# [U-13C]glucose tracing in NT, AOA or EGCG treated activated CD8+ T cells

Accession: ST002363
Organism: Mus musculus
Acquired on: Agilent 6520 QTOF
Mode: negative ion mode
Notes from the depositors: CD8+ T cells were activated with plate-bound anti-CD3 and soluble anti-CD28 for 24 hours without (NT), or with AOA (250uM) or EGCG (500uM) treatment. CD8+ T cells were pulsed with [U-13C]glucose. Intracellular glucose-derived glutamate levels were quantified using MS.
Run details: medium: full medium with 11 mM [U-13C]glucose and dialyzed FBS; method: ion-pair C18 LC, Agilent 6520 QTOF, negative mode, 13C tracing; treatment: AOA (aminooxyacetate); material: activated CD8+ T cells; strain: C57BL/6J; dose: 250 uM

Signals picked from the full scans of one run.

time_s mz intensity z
268 296.685 2.5e3 -
268 373.606 3.2e3 -
268 80.916 1.8e3 -
268 531.283 2.4e3 1
268 222.763 2.0e3 -
269 296.988 1.5e3 -
269 114.994 1.6e3 -
269 305.013 2.3e3 -
269 129.019 1.2e3 -
272 114.992 1.6e3 -
272 464.315 1.6e3 1
273 612.332 2.4e3 1
273 614.346 1.9e3 1
273 296.985 1.6e3 -
273 558.330 1.9e3 -
273 588.330 3.6e3 1
274 590.345 1.7e3 1
274 508.340 1.2e3 -
274 556.320 1.6e3 -
274 506.324 1.3e3 -
275 500.279 2.6e3 1
275 436.283 3.0e3 1
275 439.292 1.2e3 -
275 173.055 1.3e3 -
276 189.077 2.1e3 -
276 554.348 1.9e3 1
276 564.331 2.0e3 1
276 187.071 1.8e3 -
276 163.059 1.9e3 -
277 552.354 1.3e3 -
277 530.302 3.5e3 1
278 538.316 3.3e3 1
278 524.281 1.2e3 1
279 480.309 4.5e3 -
279 526.328 1.8e3 -
279 483.317 1.3e3 -
279 464.312 1.2e3 1
279 612.331 2.7e3 1
279 614.345 2.2e3 1
280 481.308 2.1e3 1
280 590.345 2.0e3 1
280 114.997 1.5e3 -
280 588.330 4.5e3 1
280 558.327 1.4e3 1
280 163.020 1.6e3 -
281 478.292 2.9e3 -
281 556.322 1.7e3 -
281 556.317 1.7e3 -
281 512.301 1.4e3 1
281 506.324 1.2e3 1
281 114.992 1.4e3 -
282 436.283 2.2e3 1
282 564.331 2.1e3 1
282 552.355 1.2e3 -
282 452.277 2.6e3 -
282 455.288 2.1e3 1
283 289.015 1.1e3 -
283 533.309 1.2e3 -
283 150.046 1.1e3 -
283 530.302 3.4e3 1
284 538.314 3.7e3 1
284 967.005 1.4e3 -
284 526.325 2.0e3 1
285 150.047 1.4e3 -
285 500.277 1.4e3 -
286 478.293 2.4e3 1
286 512.300 1.7e3 -
287 231.061 1.2e3 -
287 144.993 1.5e3 -
288 182.990 1.2e3 -
288 452.279 3.0e3 1
288 455.288 2.6e3 1
288 248.080 1.5e3 -
290 128.012 1.7e3 -
294 226.985 1.6e3 -
294 144.993 1.4e3 -
294 128.959 1.9e3 -
295 170.995 2.1e3 -
295 170.997 1.6e3 -
295 289.101 1.3e3 -
295 209.066 1.2e3 -
297 257.075 1.1e3 -
297 175.034 1.6e3 -
297 177.040 1.2e3 -
298 128.013 1.3e3 -
299 226.984 1.6e3 -
299 167.055 1.7e3 -
299 522.283 1.7e3 -
300 303.003 2.8e3 -
300 287.028 1.2e3 -
300 114.992 1.3e3 -
302 525.251 3.6e3 -
302 526.250 3.1e3 -
304 306.077 1.5e3 -
304 526.248 2.6e3 1
305 982.993 1.5e3 -
305 114.992 1.5e3 -
305 138.971 2.9e3 -
306 296.994 1.7e3 -
307 243.062 3.3e3 1
307 144.993 1.2e3 -
307 290.077 1.5e3 -
307 248.080 3.3e3 -
308 151.025 2.5e3 -
308 276.127 1.4e3 -
308 294.995 1.6e3 -
309 248.581 1.2e3 -
310 248.080 2.7e3 -
310 197.040 3.2e3 -
311 168.066 4.0e3 -
311 204.040 3.0e3 -
311 206.102 2.5e3 -
311 226.984 1.3e3 -
312 198.072 3.6e3 -
312 286.097 1.5e3 -
312 248.974 3.8e3 -
313 203.083 2.5e3 -
313 114.016 1.3e3 -
313 153.868 1.3e3 -
313 134.866 3.1e3 -
313 261.071 1.4e3 -
313 112.012 1.3e3 -
313 96.968 1.1e3 -
314 164.071 3.6e3 1
314 204.035 2.3e3 -
314 173.009 1.5e3 -
314 111.009 3.2e3 -
314 132.867 3.1e3 -
315 201.803 1.6e3 -
315 248.079 1.7e3 -
315 411.109 1.2e3 -
316 139.985 1.8e3 -
316 411.115 1.1e3 -
317 650.329 1.2e3 -
318 648.316 1.3e3 1
319 230.078 2.2e3 -
319 164.072 2.0e3 -
321 134.868 3.1e3 -
323 599.322 2.4e3 -
323 134.047 2.4e3 -
323 602.332 2.2e3 1
324 460.177 4.0e3 -
324 623.301 1.5e3 -
324 136.864 1.4e3 -
324 134.890 1.6e3 -
324 275.058 2.0e3 -
324 600.320 1.9e3 -
324 164.836 3.9e3 -
324 174.839 2.0e3 -
324 308.068 1.2e3 -
325 134.864 3.4e3 -
325 272.090 1.5e3 -
325 130.958 1.1e3 -
325 208.935 2.4e3 -
325 215.032 1.7e3 -
326 172.842 2.0e3 -
326 193.815 1.2e3 -
327 201.802 2.4e3 -
327 276.069 3.4e3 -
328 957.972 4.2e3 -
330 626.433 2.3e3 -
330 488.562 2.2e3 -
330 1003.091 1.4e3 -
331 338.690 3.8e3 -
331 186.918 2.6e3 -
331 1299.822 2.3e3 1
331 712.360 2.1e3 -
331 965.125 1.4e3 -
331 742.328 1.3e3 -
331 188.828 1.2e3 -
331 340.724 1.2e3 -
331 776.297 4.4e3 -
331 412.623 3.0e3 -
331 562.491 2.9e3 -
331 818.259 2.8e3 1
331 860.223 2.0e3 -
331 1233.883 1.7e3 -
331 967.120 1.6e3 1
331 564.515 1.5e3 -
331 1307.816 1.4e3 -
331 788.298 1.2e3 -
331 815.257 1.2e3 -
331 1379.753 1.2e3 -
331 710.354 4.5e3 -
331 1227.887 4.3e3 1
331 928.158 4.0e3 1
331 636.422 3.7e3 -
331 858.222 3.6e3 -
331 932.154 2.9e3 1
331 998.098 2.5e3 -
331 926.162 2.3e3 1
331 1012.084 2.0e3 -
331 1151.959 2.0e3 1
331 816.260 2.0e3 -
331 114.894 1.6e3 -
331 1043.059 1.6e3 1
331 700.368 1.6e3 -
331 815.265 1.6e3 -
331 743.327 1.4e3 -
331 1079.025 1.4e3 1
